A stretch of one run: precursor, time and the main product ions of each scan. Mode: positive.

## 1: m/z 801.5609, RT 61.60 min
183.9993	21
203.1213	57
219.1198	999
504.2277	25
560.3122	34
728.4413	102
782.9598	32
783.8790	109
784.5621	216

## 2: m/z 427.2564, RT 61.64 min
194.9982	34
197.0137	68
198.9931	17
210.9932	59
213.0088	68
214.9883	28
229.0040	156
247.0666	15
263.0617	47
265.0772	141
279.0570	41
279.0931	101
281.0723	125
295.0883	55
297.0675	65
347.1565	55
363.1513	20
427.2561	999

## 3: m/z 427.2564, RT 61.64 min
165.0808	69
178.9776	623
180.9245	20
192.9759	27
194.9559	92
247.0286	968
261.0337	978
263.0580	111
265.1703	25
277.0504	56
279.1702	58
329.1010	999
343.1058	54
345.1776	66
347.1700	62
409.4851	56
411.3218	34

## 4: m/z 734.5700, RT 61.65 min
184.0327	999
185.0265	224
186.0352	81

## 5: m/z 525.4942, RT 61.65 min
95.0866	169
97.1019	90
109.1023	115
111.1183	77
141.0716	120
159.0817	88
219.1764	123
227.0492	147
239.0492	543
283.2873	75
307.3165	79
337.0258	215
407.3831	79
413.0583	146
435.3785	168
449.0758	243
469.1224	999
470.1286	115

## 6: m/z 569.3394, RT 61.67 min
240.9859	100
254.9653	52
255.0012	50
256.9811	71
307.0700	63
321.0491	60
323.0650	688
325.0809	146
337.0806	151
339.0609	161
389.1492	162
405.1440	999
407.1597	301
419.1596	87
421.1414	82
471.2281	126
487.2235	352
489.2389	203

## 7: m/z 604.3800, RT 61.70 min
159.0874	64
215.2116	41
223.0359	231
225.0963	33
241.0273	198
279.0868	999
297.1285	335
335.1500	420
343.1765	188
353.1596	148
361.2029	38
399.2342	177
437.1190	129
475.1694	42
493.2305	652
549.3008	656
575.4132	49
586.9274	73

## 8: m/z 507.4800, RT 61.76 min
95.0868	620
97.1024	999
109.1026	593
111.1183	757
121.1027	120
123.1183	391
125.1340	318
135.1186	152
137.1341	223
149.1343	142
151.1499	148
163.1501	109
389.4190	199
399.4032	245
407.4299	420
417.4144	742
435.4250	472
453.4344	256

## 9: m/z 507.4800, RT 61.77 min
111.1104	23
253.2285	22
281.2565	21
297.3052	21
311.2883	20
325.3459	21
339.3450	33
399.4415	49
417.4524	539
418.1128	24
433.4902	54
435.4188	999
436.0774	36
453.4577	193
489.5057	62

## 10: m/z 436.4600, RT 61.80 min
95.0866	352
97.1023	562
109.1024	335
111.1181	457
114.0926	306
123.1181	239
128.1084	318
135.1183	259
142.1241	315
149.1340	270
156.1399	266
172.1714	293
212.2030	251
254.2505	232
282.2825	246
401.4190	267
419.4292	270
436.4562	999

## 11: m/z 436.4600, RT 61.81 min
170.1583	39
184.2055	47
198.1853	57
212.1760	75
226.1982	98
240.2799	123
254.2888	135
268.2519	142
282.2908	288
296.2964	145
310.3345	172
324.3391	149
338.3490	166
352.4120	202
380.4109	73
381.0927	33
401.4622	553
419.4819	999

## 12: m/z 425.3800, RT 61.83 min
109.0954	140
123.0780	126
163.0958	131
165.0768	468
177.1208	135
191.1455	126
193.1094	290
233.1404	234
273.2623	157
289.3125	172
301.2569	134
329.3021	147
341.3767	123
343.2762	133
355.2980	166
369.3076	199
370.3868	295
407.4048	999

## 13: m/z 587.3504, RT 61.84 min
95.0868	449
97.1021	206
109.1023	323
121.1021	224
123.1178	189
135.1183	192
279.1203	155
282.2820	321
304.2662	999
306.2828	173
308.3015	152
309.3287	264
310.3130	996
321.2936	331
327.3376	156
331.1891	206
332.2957	251
475.3228	317

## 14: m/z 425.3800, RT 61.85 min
109.0971	113
149.1329	124
163.1563	159
165.1018	430
193.1572	306
233.2079	201
273.2915	154
275.2663	144
289.2686	182
301.2972	137
315.2956	121
329.3989	146
343.3289	125
353.3585	123
355.3759	150
369.3916	198
370.4140	275
407.4716	999

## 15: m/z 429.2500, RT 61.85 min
199.0102	46
212.9897	40
215.0049	47
229.0040	50
230.0037	55
231.0007	107
265.0591	28
266.0778	62
267.0740	101
280.0937	41
281.0526	27
281.0907	73
282.0729	52
283.0692	97
297.0859	45
299.0651	46
349.1543	45
429.2556	999

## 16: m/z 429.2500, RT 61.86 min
178.9681	224
179.9462	246
180.9747	426
196.9742	89
247.0411	167
248.0474	412
249.0183	793
261.0650	173
262.0606	486
263.0209	736
265.1721	92
319.0089	86
329.2293	91
330.1486	440
331.1515	999
340.9876	284
345.1340	83
411.3894	120

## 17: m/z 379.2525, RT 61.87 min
191.0576	49
193.0733	96
209.0683	55
243.1257	184
259.1211	427
261.1366	639
275.1160	55
277.1318	189
311.1891	562
327.1842	98
329.1997	999
379.2526	456

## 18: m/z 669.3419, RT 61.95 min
277.2332	113
283.3138	73
295.1978	937
296.1320	33
311.2958	94
340.0157	332
340.9887	97
357.0010	53
544.5768	42
545.5093	91
613.4042	46
623.5389	52
624.3425	155
633.5659	46
639.5779	52
650.6535	174
651.7324	487
652.3700	999

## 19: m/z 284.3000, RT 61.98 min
88.0562	26
111.1326	21
124.1309	23
136.1811	21
150.1626	31
156.2017	22
157.1600	24
165.1810	22
200.2476	31
248.2737	205
249.2447	496
265.3205	24
266.2875	318
267.3136	999

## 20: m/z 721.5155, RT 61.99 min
184.0754	999
185.0791	151
307.2663	118
308.2704	107

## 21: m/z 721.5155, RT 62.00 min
184.0103	999
185.1085	233
283.2847	47
307.2693	444
308.3425	342
397.3621	58
465.5386	53
578.5415	60
580.6849	66
597.5681	87
649.7311	110
661.6733	76
662.5499	43
663.5654	54
665.6392	81
703.0449	72
703.8051	131
704.7501	74

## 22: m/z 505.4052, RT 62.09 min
125.1146	22
235.1872	32
240.1987	42
281.2304	27
283.1131	35
415.2912	53
417.4363	27
421.4086	28
433.3918	251
445.4235	25
449.4533	161
451.3860	214
459.5051	58
469.4696	133
477.5398	42
486.5628	28
487.4945	999
488.3170	332

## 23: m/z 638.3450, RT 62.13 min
283.2654	29
311.2965	34
337.0266	34
393.0906	74
394.0934	73
525.1846	64
526.1893	244
581.2472	124
582.2520	999

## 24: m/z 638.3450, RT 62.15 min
269.1638	22
283.2765	21
311.3192	23
526.1965	34
565.6133	30
581.2649	180
582.2991	999
583.4355	25
619.7073	28
620.6224	75
621.4533	231

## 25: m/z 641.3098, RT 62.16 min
195.0277	22
249.2411	36
267.2235	441
283.2573	22
284.3143	23
311.3374	34
339.9711	218
357.2858	21
385.2090	22
584.3597	75
585.4138	46
595.6495	26
621.9841	31
622.7759	105
624.0873	999
624.7966	32

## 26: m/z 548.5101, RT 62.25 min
109.1020	86
196.0544	118
200.9439	59
213.8032	61
214.0652	80
247.2468	73
265.2550	120
281.2984	105
282.2821	394
284.2975	999
309.3275	107
309.3693	48
309.3848	45
310.3314	143
384.8051	52
390.1284	60
399.1512	183
459.4403	58

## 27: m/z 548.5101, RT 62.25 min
265.2523	35
281.3209	22
282.3396	388
284.2968	243
419.4398	42
475.4358	999
476.4755	32
493.3658	27
503.5449	20
506.4953	41
530.6232	371
531.4865	303

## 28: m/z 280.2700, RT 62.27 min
95.0866	56
109.1024	70
114.0926	39
123.1181	53
128.1083	40
135.1182	35
137.1339	39
142.1241	36
149.1341	38
151.1497	40
156.1400	36
163.1498	38
165.1655	50
170.1557	34
179.1814	40
245.2291	325
263.2397	531
280.2667	999

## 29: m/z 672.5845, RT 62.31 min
343.0373	71
357.2703	82
359.1515	119
364.2404	116
390.3136	97
391.4760	71
399.2859	315
408.4115	146
413.3908	351
427.2549	499
497.5370	110
509.4947	957
523.5355	999
537.6345	109
595.6006	71
637.4774	272
654.5806	526
655.5602	824

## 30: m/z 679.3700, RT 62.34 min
91.9123	40
184.0753	999
185.0779	156
214.8938	28
214.9079	27
252.0235	37
261.8058	33
381.2891	43
406.9354	28
458.1254	39
461.2042	32
484.3804	34
504.1259	31
566.2187	34

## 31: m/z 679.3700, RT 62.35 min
184.0107	867
185.0507	217
241.2679	167
283.2015	92
309.3573	337
321.9235	94
409.4041	102
423.4866	550
451.5202	281
567.4485	107
571.9399	105
607.7104	442
619.6009	107
621.7449	106
623.4293	352
651.7623	107
661.5640	999
662.5836	224

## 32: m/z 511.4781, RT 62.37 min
223.0548	145
224.0576	95
253.2663	219
254.2518	662
255.2544	959
256.2572	468
271.2770	307
272.2808	694
273.2831	185
281.2981	115
282.2819	537
283.2852	999
284.2885	518
299.3085	183
300.3122	458
301.3148	298
455.1304	204
479.4309	136

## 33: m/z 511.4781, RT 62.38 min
253.2701	120
254.2615	184
255.2355	65
271.2603	39
272.2644	52
281.2861	106
282.2716	200
283.2944	90
299.3283	34
300.2903	56
301.2800	24
439.4209	105
455.1957	47
479.4561	34
492.8682	78
493.5149	999
494.5119	51
511.4829	96

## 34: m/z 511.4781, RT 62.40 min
253.2814	157
254.2555	217
255.2303	78
271.2868	38
272.2955	61
281.2686	157
282.2769	252
299.3697	41
300.3698	64
421.4581	25
438.5391	31
439.4103	96
455.1968	68
479.4614	24
493.4997	999
494.5011	52

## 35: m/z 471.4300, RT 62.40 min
92.8660	91
95.0866	206
97.1023	141
109.1025	203
111.1152	80
121.1023	111
123.1193	140
137.1331	109
193.1592	101
219.0589	999
262.1767	110
330.1733	111
454.5481	106

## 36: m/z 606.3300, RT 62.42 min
223.0540	89
224.0575	37
241.0647	48
272.2125	35
279.1172	457
280.1206	317
297.1282	89
298.1322	53
335.1806	67
336.1841	70
343.0886	54
344.0927	35
361.0995	37
362.1040	31
493.1959	29
494.1986	66
550.2615	46
606.3253	999

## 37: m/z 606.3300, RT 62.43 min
159.0189	94
215.1177	91
222.9976	174
241.0616	257
271.1982	300
272.2012	417
279.0926	750
280.0939	355
297.0795	268
298.0884	142
335.1666	915
336.1771	999
343.0558	116
353.1397	92
493.2393	362
494.2271	324
549.3416	427
550.2952	989

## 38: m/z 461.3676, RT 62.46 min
85.0791	355
97.1177	33
99.1221	377
141.1057	834
149.0417	139
155.1280	478
163.1458	32
180.1545	42
197.2456	45
289.2680	999
303.1486	758
307.1896	326
321.2992	267
405.4048	63
411.4874	58
419.4919	41
443.4939	724
444.5264	178

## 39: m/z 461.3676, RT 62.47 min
85.1222	398
99.0835	372
113.1459	85
141.0931	769
148.9815	132
155.0956	600
197.1928	66
205.1653	45
287.8847	43
289.1946	999
303.1368	822
307.2166	524
321.1820	424
335.4066	76
405.4913	129
425.4960	94
443.4742	886
444.4208	135

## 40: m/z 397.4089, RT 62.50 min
95.0866	506
97.0659	260
97.1023	647
101.0609	266
103.0765	999
109.1024	415
111.0818	269
111.1181	286
117.0923	373
121.1025	385
125.0974	453
135.1182	489
139.1131	491
149.1339	465
153.1290	353
163.1498	340
167.1450	269
223.0544	574

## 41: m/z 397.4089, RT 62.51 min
177.1237	302
191.2391	283
201.1748	402
215.1846	501
223.1286	330
229.1970	602
243.1910	760
257.2343	817
271.2590	999
285.2591	955
299.2733	891
313.3115	905
327.3194	668
341.3094	470
342.3729	293
343.4255	347
377.3776	428
379.4134	278

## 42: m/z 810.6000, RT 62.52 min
184.0406	999
185.0117	221
186.0316	46
309.2592	123
793.6655	20

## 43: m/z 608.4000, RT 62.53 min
95.0866	751
97.1023	390
109.1023	459
123.1184	302
279.1166	326
280.1205	501
281.1243	379
309.3282	403
310.3124	999
311.3172	662
323.3084	581
324.2912	996
325.2959	500
327.3403	585
328.3437	287
341.3200	686
440.2112	394
496.2741	849

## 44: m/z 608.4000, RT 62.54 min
309.3554	38
310.3411	20
323.3275	72
336.2066	26
337.2273	33
495.3212	50
496.3527	136
551.3983	193
552.3765	999
553.4193	26
589.6375	52
590.6261	44

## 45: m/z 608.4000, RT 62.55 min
309.3036	38
310.3006	27
323.3379	79
324.3443	39
336.1730	26
337.1786	29
495.3332	47
496.3210	122
551.3931	170
552.3457	999
553.0851	46
589.6556	47
590.6211	43

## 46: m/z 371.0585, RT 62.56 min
129.0304	32
147.0434	58
161.1270	29
195.0297	171
237.2196	29
241.1650	40
258.2710	29
259.1927	165
268.8841	32
286.2630	30
294.9363	77
299.2906	63
311.0402	92
314.3477	32
329.0102	999
329.9012	27
353.1759	221
355.1161	274

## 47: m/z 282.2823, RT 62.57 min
95.0865	78
97.1022	127
100.0768	55
109.1023	60
111.0816	44
111.1180	86
114.0925	96
121.1024	57
128.1083	74
135.1181	85
142.1241	53
149.1340	73
156.1399	44
163.1498	56
177.1658	39
247.2445	267
265.2555	229
282.2821	999

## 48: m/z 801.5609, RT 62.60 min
184.0434	22
203.1305	64
219.1596	999
560.3275	31
660.6373	60
672.3560	29
728.5017	93
783.7625	108
784.5898	246

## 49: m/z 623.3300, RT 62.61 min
117.0113	999
147.0221	137
159.0223	98
165.0329	181
211.0540	70
215.0854	137
229.0049	69
323.1805	144
331.0894	128
353.1913	272
361.1005	478
371.2022	116
387.1528	214
417.1634	819
433.1588	91
434.1620	153
511.1964	54
623.3253	452

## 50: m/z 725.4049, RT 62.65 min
237.2057	24
333.3848	270
339.9772	264
350.2528	21
351.3586	999
361.3925	24
362.3344	67
364.2326	90
365.2748	85
584.6165	100
669.3160	45
706.6813	61
707.7961	216
708.4233	415

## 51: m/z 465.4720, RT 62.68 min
95.0867	151
97.1023	144
109.1024	125
111.1181	91
123.1182	86
125.0975	27
125.1339	41
135.1183	34
137.1339	56
139.1132	34
149.1343	28
151.1498	24
153.1292	30
163.1497	26
393.3865	25
411.4244	393
447.4240	31
465.4720	999

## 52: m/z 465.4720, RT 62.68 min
373.4093	49
391.4126	165
393.3733	191
411.4357	999
429.5273	31
447.4444	179

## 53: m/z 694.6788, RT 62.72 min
184.0756	562
206.0607	120
207.7692	112
237.9303	119
297.2790	115
298.8734	119
324.1750	900
326.1919	999
394.3723	238
424.2283	350
442.2328	188
488.2016	573
534.8628	128

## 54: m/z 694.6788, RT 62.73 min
184.0975	65
297.2477	49
311.3195	81
324.2264	215
326.3075	188
369.3344	80
394.2844	164
424.2494	189
442.3737	123
456.4336	74
476.3451	130
488.2317	713
489.2520	132
621.4914	53
622.7452	103
638.4786	154
676.5425	627
677.6670	999

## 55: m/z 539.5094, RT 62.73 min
95.0865	47
149.0458	57
254.2503	121
255.2535	164
256.2592	48
281.2990	87
282.2823	567
283.2853	999
284.2886	422
299.3091	86
300.3121	120
301.0622	50
301.3165	61
302.0627	56
310.3124	62
311.3169	204
312.3221	86
483.2132	124

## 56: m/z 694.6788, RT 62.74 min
184.0528	69
324.2227	283
325.2635	84
326.1821	224
369.3631	95
394.3239	130
423.4188	77
424.2930	139
442.2864	68
452.4503	179
456.2402	99
476.2183	173
488.1674	779
489.2052	86
638.2788	205
664.4426	85
676.4958	610
677.5977	999

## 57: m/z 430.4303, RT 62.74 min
95.0865	853
97.1021	412
98.9852	404
109.1023	838
111.1179	213
119.0866	76
121.1027	206
123.1181	481
133.1018	76
135.1183	268
137.1338	361
149.1337	132
151.1493	235
161.1338	111
163.1497	73
208.9553	92
361.0298	117
413.4181	999

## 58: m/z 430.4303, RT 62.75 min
109.0708	24
123.0876	28
135.0691	26
151.1154	27
179.0546	22
221.2539	20
263.2205	28
319.0371	74
320.9479	73
331.2852	25
343.0858	62
347.3451	39
361.4251	28
375.2210	100
413.4056	999
414.3985	41

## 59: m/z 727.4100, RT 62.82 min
333.3484	232
334.3646	150
335.3937	132
340.1503	98
341.0600	77
342.0510	189
353.4283	545
364.3589	149
365.2889	183
465.5466	93
568.2376	64
586.6805	472
664.7327	84
668.6788	185
670.5477	87
671.4532	113
709.6301	693
710.4976	999

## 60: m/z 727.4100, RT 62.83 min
335.3138	107
341.1821	76
342.1069	157
351.2780	653
352.2222	188
353.3375	317
364.2860	238
365.2471	211
465.9462	92
586.6243	191
629.5859	74
668.1066	149
668.7427	91
709.1234	237
710.0289	488
710.6428	999
714.9850	91
721.9348	74

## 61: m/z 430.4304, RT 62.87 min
125.1252	160
137.1577	70
178.1879	107
203.1953	93
208.9612	202
247.3057	116
285.2264	83
311.3055	247
319.1432	352
321.0130	999
335.3964	69
341.1079	113
342.1463	341
343.1443	410
370.4038	138
374.4074	90
402.3467	77
412.4919	320

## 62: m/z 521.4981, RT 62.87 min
95.0866	510
97.1023	999
109.1024	457
111.1181	718
123.1182	311
125.1339	310
135.1183	128
137.1339	182
151.1497	126
256.2664	118
282.2822	130
403.4344	137
413.4186	177
421.4449	408
431.4297	632
449.4402	420
467.4503	159
521.4940	239

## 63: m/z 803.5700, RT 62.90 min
96.0534	23
121.0293	41
184.0753	999
185.0781	115
219.1761	57
220.1799	45
266.8383	27
279.1015	28
285.7765	29
316.3607	26
324.1521	26
372.9192	29
533.9299	25
653.2739	30
662.2437	29
768.4846	100

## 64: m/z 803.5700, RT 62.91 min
184.1754	132
203.1364	73
219.1439	999
220.1584	765
221.1351	143
609.6897	83
617.6710	75
662.7161	86
729.5873	62
730.5684	134
743.7931	62
745.7291	156
750.5381	195
767.8774	80
768.7327	107
784.8395	150
785.8212	581
786.6427	413

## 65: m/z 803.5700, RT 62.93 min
184.0470	139
219.1368	999
220.1223	581
221.1803	149
390.3545	78
585.3613	85
609.5964	104
662.8629	122
730.5139	121
731.8058	115
743.8075	57
745.6715	117
747.4639	55
750.6040	113
768.5186	133
784.5338	57
785.7665	436
786.6871	551

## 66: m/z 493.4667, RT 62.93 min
95.0867	999
97.1023	874
109.1025	896
111.1182	585
121.1026	184
123.1182	614
125.1339	290
135.1183	195
137.1340	397
151.1497	221
228.2347	320
229.2382	208
375.4020	195
385.3872	512
393.4133	325
403.3978	603
421.4088	219
439.4579	188

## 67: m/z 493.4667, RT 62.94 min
111.0975	25
228.2066	47
229.2063	33
282.2661	83
283.2681	87
375.4174	122
385.3936	167
403.4131	999
419.4164	62
421.3924	858
437.1356	56
439.4624	205
447.4283	23
448.3788	156
457.4649	39
475.4824	333

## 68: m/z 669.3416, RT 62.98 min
277.2397	64
283.1817	30
295.2814	495
311.3557	57
340.0258	225
524.6320	28
612.6545	22
613.5100	22
624.4410	87
650.6718	99
652.1573	999

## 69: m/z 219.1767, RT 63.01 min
77.0773	75
95.0913	113
121.1564	442
134.1053	26
135.1705	373
137.1260	173
141.0278	999
157.1713	47
159.0932	34
163.2055	420
177.1956	109
201.8700	72

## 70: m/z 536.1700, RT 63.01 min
149.0467	489
167.0574	237
221.0870	83
223.0663	99
239.0977	77
254.2511	321
255.2542	70
271.2777	115
280.2670	105
281.0546	428
282.2825	102
299.0654	999
308.2980	291
309.3020	77
325.3250	100
344.9803	260
359.0326	164
415.0417	371

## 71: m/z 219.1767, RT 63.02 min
69.0897	42
79.1094	81
105.0838	66
107.1095	114
121.1413	128
123.1210	105
135.0644	287
141.0351	999
149.1798	425
151.1382	30
163.1479	508
165.0479	31
167.1905	54
175.2015	66
177.2092	137
191.2272	62
201.1708	298
203.1618	689

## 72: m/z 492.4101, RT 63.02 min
95.0866	55
97.1023	72
109.1024	51
111.0818	22
111.1181	37
121.1025	44
123.1181	42
135.1181	49
142.1237	25
149.1342	39
151.1496	25
228.2346	999
247.2446	100
264.2712	87
265.2553	130
281.2987	25
282.2823	383
474.4805	25

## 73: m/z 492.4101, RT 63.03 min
228.2055	373
247.2781	33
265.2368	74
282.2315	746
436.3394	23
447.2951	999
474.4851	316
475.5072	39

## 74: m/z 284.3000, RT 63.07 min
88.0602	40
137.0708	39
143.0997	32
151.1029	35
158.1567	80
164.1646	39
170.0403	30
178.1700	32
185.1613	34
200.2176	32
228.2094	34
247.2865	55
248.1897	189
249.2140	519
256.2374	48
266.1982	437
267.2003	999
268.0251	40

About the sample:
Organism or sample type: Mus musculus
Acquired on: LTQ Orbitrap Velos
Preparation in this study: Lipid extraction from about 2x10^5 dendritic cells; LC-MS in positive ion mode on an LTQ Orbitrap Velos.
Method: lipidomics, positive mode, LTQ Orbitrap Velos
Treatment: untreated
Material: dendritic cells
Time: 0 h
Data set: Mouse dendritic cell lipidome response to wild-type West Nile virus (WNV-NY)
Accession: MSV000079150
